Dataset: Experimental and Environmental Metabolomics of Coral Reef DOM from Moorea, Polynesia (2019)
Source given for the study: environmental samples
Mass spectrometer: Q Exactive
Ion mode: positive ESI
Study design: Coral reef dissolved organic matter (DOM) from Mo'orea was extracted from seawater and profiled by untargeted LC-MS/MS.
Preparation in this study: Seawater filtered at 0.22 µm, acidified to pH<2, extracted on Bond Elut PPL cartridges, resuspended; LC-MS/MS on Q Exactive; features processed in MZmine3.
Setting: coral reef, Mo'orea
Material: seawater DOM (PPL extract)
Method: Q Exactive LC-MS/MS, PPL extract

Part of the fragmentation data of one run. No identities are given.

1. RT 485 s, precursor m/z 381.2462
#  M/Z  height
1  381.2469  100
2  93.0700  18
3  95.0857  16
4  81.0702  16
5  177.1275  14
6  121.1014  14
7  107.0856  14
8  105.0701  13
9  133.1013  13
10  109.0650  11
11  79.0545  10
12  121.0651  10
13  321.0763  9
14  123.0807  9
15  145.1012  9
16  119.0858  9
17  364.1826  9
18  159.1170  9
19  97.0649  9
20  346.1739  8
21  157.1014  8
22  85.0649  8
23  217.1227  8
24  147.0805  7
25  131.0856  7
26  83.0495  7
27  95.0493  7
28  89.0598  7
29  137.0966  7
30  139.1118  7
31  205.1589  7
32  109.1013  7
33  161.0965  6
34  175.1121  6
35  135.0804  6
36  187.1483  6

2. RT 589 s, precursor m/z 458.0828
#  M/Z  height
1  95.0857  100
2  120.1021  83
3  149.0964  81
4  107.0859  80
5  93.0701  78
6  81.0702  68
7  131.0856  66
8  109.1015  66
9  277.2158  64
10  167.1064  61
11  109.0650  56
12  135.1170  55
13  105.0702  55
14  133.1012  50
15  119.0855  50
16  147.1170  44
17  102.0917  43
18  121.1015  42
19  95.0493  41
20  83.0858  40
21  125.0961  40
22  440.3899  40
23  85.0650  39
24  135.0807  37
25  99.0442  36
26  157.1013  34
27  145.1019  32
28  83.0494  31
29  111.0805  31
30  113.0598  31
31  161.1330  31
32  89.0599  30
33  79.0546  29
34  123.0807  29
35  121.0648  29
36  97.0649  29
